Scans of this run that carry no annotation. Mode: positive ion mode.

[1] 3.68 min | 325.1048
325.1003 100
284.2952 14
95.0854 13
55.0547 12
70.0652 12
293.2116 12
81.0698 12
300.9763 10
69.0698 10
83.0853 9
67.0544 9
170.9145 7
107.0857 6
119.0387 6

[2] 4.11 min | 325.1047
57.0702 100
69.0701 90
70.0652 87
95.0856 84
81.0699 72
67.0542 56
277.2507 51
121.1006 45
105.0695 44
300.9764 43
107.0851 42
55.0545 40
121.0770 40
56.9980 35

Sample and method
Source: Mus musculus
MS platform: Q Exactive
This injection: time: 89 days post infection; distance from anus: 50 cm; method: C8 reverse phase, positive mode, Q Exactive ddMS2; material: small intestine tissue; treatment: Trypanosoma cruzi infection; health: Chagas disease; setting: duodenum
Project: Mice GIMap Small-Intestine Positive
